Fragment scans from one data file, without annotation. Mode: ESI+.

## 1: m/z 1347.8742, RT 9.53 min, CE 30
strong (>30%): 685.435
medium (5-30%): 666.463 665.460 664.457 497.272 496.269
weak (<5%): 609.397 553.335 552.332 498.275 495.266 441.209 440.206 384.144

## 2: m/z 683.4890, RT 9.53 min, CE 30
strong (>30%): 666.464 498.276 497.273
medium (5-30%): 610.401 554.339 553.335 496.270 442.213 441.210 440.207 386.150 385.147 384.144 57.071

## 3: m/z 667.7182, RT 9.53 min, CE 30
strong (>30%): 611.404 610.402 555.341 554.338 499.278 498.276 497.273 442.213 441.210 386.149 385.147 329.084
medium (5-30%): 330.087 57.071

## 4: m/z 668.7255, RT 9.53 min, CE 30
strong (>30%): 612.408 611.405 556.345 500.282 499.279 498.276 443.218 442.213 386.150 330.087
medium (5-30%): 555.342 387.153 385.147 57.071

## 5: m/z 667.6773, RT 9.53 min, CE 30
strong (>30%): 611.404 610.400 555.341 554.337 499.278 498.275 497.272 442.212 441.210 385.147 329.084
medium (5-30%): 443.215 386.149 330.086

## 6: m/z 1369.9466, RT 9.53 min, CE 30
strong (>30%): 664.458 663.455 551.330 495.267 439.204 383.141
medium (5-30%): 707.493 706.495 608.393 607.391 552.329 496.269 384.143 327.079

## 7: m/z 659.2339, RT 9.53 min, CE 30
strong (>30%): 648.358 510.477 487.498 404.326 400.098 274.166 219.807 189.167 130.175 65.891 59.056

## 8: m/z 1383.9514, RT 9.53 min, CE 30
strong (>30%): 721.505
medium (5-30%): 740.629 610.796 464.017 460.877 257.885 199.080 161.804 155.857 113.963

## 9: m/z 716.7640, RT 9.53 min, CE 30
strong (>30%): 711.347 392.831 333.322 258.170 252.901 145.921 139.900 139.018 138.011 132.883 76.026 64.046

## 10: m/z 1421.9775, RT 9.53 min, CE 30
strong (>30%): 1421.978
medium (5-30%): 247.933
weak (<5%): 1289.959 1189.962 1077.954 977.955 321.929 265.944 250.913 248.918 246.921 245.937 185.949 157.994

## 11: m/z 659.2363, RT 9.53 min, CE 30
strong (>30%): 627.128 599.761 219.129 206.218 177.796 105.988 81.107 77.930

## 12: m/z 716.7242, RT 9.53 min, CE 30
strong (>30%): 683.575 560.352 494.683 440.828 383.795 262.047 158.901 141.848 133.874 122.990 88.947

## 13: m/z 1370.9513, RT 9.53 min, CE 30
strong (>30%): 708.509 664.456 663.453 607.391 551.328 495.265 439.203 383.140
medium (5-30%): 707.491 665.459 552.330 496.269 440.206 327.078

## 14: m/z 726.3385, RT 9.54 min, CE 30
strong (>30%): 59.061
medium (5-30%): 60.082 60.065 60.058
weak (<5%): 685.442 542.185 497.273

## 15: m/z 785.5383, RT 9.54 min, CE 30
strong (>30%): 123.092

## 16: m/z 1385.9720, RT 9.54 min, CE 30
strong (>30%): 723.530 722.527 663.454 551.328 495.266 439.204
medium (5-30%): 664.457 608.393 607.392 496.269 440.206 383.140 327.078 243.993

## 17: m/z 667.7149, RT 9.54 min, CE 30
strong (>30%): 611.403 610.401 555.340 554.338 499.278 498.275 497.272 442.212 441.209 386.149 329.084
medium (5-30%): 443.215 385.147 57.071

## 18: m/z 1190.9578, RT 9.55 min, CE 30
strong (>30%): 685.435
weak (<5%): 528.511

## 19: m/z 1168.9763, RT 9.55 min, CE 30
strong (>30%): 663.454 506.529 495.266 268.300
medium (5-30%): 607.391 551.328 439.203 383.140 327.078
weak (<5%): 256.263 97.102 83.086

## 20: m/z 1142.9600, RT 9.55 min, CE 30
strong (>30%): 480.514
medium (5-30%): 663.454 607.391 551.328 495.266 439.203 383.140 327.078 256.263

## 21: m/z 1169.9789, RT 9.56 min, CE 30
strong (>30%): 664.457 663.453 507.533 506.529 495.266 268.300
medium (5-30%): 608.394 607.390 552.332 551.328 496.269 439.203 383.140 327.078

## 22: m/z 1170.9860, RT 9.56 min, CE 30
strong (>30%): 508.545
medium (5-30%): 663.454 607.391 551.328 507.533 506.529 495.266 439.203 383.140 327.078 256.263
weak (<5%): 664.457

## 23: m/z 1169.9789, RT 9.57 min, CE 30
strong (>30%): 664.458 663.454 507.533 506.530 495.266 268.300
medium (5-30%): 607.392 552.332 551.329 496.270 440.207 439.204 383.141 327.078

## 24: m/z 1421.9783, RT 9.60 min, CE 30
strong (>30%): 1421.976
medium (5-30%): 247.932 245.936
weak (<5%): 1289.959 1189.958 1089.971 442.914 321.929 268.923 265.943 250.912 246.922 185.950 157.994

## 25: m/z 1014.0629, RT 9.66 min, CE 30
strong (>30%): 508.545 506.530
medium (5-30%): 507.533 268.300 256.263
weak (<5%): 269.303 83.086 71.086

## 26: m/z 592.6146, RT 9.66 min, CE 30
strong (>30%): 59.061

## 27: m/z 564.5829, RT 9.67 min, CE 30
strong (>30%): 59.061

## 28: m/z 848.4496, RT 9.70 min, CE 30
strong (>30%): 830.355 812.338 795.402
medium (5-30%): 798.398 797.416 740.342 723.398 499.056 475.022 457.011 418.957 91.058 69.071 59.061

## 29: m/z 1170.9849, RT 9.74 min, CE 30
strong (>30%): 663.454 508.545
medium (5-30%): 664.457 607.391 551.329 507.533 506.530 495.266 439.203 383.141 327.078 256.263
weak (<5%): 496.270 268.300

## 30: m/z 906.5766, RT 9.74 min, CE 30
strong (>30%): 475.345 119.086
medium (5-30%): 445.280 415.210 355.142 339.147 323.152 283.085 267.090
weak (<5%): 889.553 621.402 135.081 133.065 91.055

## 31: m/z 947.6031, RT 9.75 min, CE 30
strong (>30%): 947.605 119.086
medium (5-30%): 623.992 331.309 313.307 310.023 246.979 207.960 196.216 184.945 128.140 70.985

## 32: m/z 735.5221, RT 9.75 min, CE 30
strong (>30%): 59.061

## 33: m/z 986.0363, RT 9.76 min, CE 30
strong (>30%): 506.529 480.514
medium (5-30%): 268.300 256.263
weak (<5%): 83.086 71.086

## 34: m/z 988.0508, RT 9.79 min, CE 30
strong (>30%): 508.545 480.514
medium (5-30%): 507.533 481.517 256.263
weak (<5%): 506.530 482.521

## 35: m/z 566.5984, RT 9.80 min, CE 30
strong (>30%): 59.061

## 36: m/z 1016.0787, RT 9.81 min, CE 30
strong (>30%): 508.545
medium (5-30%): 510.552 509.549 507.533 256.263
weak (<5%): 506.530 268.299

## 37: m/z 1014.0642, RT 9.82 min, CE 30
strong (>30%): 508.545 506.530
medium (5-30%): 507.533 268.300 256.263
weak (<5%): 83.086 71.086

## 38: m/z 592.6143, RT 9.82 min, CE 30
strong (>30%): 59.061

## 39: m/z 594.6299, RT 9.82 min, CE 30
strong (>30%): 59.061
weak (<5%): 88.113

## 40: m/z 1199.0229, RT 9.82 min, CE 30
strong (>30%): 663.453 536.576
medium (5-30%): 607.391 551.328 535.564 534.561 495.265 439.203 383.140 327.078 256.263
weak (<5%): 664.457 496.269

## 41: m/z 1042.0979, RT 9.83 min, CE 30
strong (>30%): 536.576 506.529
medium (5-30%): 535.564 534.561 508.544 507.533 268.300 256.263
weak (<5%): 83.086

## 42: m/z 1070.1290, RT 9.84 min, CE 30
strong (>30%): 536.576 534.561
medium (5-30%): 535.564 296.331 268.300 256.263

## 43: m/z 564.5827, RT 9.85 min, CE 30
strong (>30%): 59.061
weak (<5%): 303.483

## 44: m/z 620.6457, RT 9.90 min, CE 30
strong (>30%): 59.061

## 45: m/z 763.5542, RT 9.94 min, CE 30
strong (>30%): 59.061

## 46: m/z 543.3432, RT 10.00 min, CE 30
strong (>30%): 59.061

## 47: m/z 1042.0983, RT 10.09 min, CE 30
strong (>30%): 536.576 506.529
medium (5-30%): 268.300 256.263

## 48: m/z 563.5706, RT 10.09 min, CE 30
strong (>30%): 59.061
medium (5-30%): 60.064
weak (<5%): 60.081

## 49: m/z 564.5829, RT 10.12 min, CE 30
strong (>30%): 59.061

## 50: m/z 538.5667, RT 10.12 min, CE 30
strong (>30%): 59.061
medium (5-30%): 283.282
weak (<5%): 282.279

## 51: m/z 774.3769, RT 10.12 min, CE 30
strong (>30%): 739.339
medium (5-30%): 751.428 741.354 629.229 531.083 475.022 457.010 418.959 404.979 371.101 355.069 299.061 91.058 69.070

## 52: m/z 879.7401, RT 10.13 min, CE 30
strong (>30%): 826.429 621.898 471.029 417.021 184.073 69.070
medium (5-30%): 809.889 609.065 417.054 380.206 371.442 288.870 171.822 114.957

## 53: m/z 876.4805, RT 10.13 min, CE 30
strong (>30%): 858.385 840.371 823.433
medium (5-30%): 841.433 825.448 768.372 751.430 465.947 428.979 390.927 376.948 374.933 91.058 69.071

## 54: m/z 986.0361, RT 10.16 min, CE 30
strong (>30%): 506.529 480.514
medium (5-30%): 268.300 256.263

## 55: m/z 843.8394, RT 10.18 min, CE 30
strong (>30%): 59.061
medium (5-30%): 785.785

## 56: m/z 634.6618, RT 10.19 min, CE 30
strong (>30%): 59.061

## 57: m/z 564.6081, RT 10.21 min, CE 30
strong (>30%): 564.607 59.061
medium (5-30%): 256.263

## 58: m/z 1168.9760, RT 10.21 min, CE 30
strong (>30%): 663.453 506.529 495.265 268.300
medium (5-30%): 607.391 551.328 439.203 383.140 327.078
weak (<5%): 256.263 97.102 83.086

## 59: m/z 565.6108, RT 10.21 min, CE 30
strong (>30%): 565.611 59.061
medium (5-30%): 506.530 60.064
weak (<5%): 256.263 60.081

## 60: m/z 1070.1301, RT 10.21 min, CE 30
strong (>30%): 564.608 506.529
medium (5-30%): 268.300 256.263
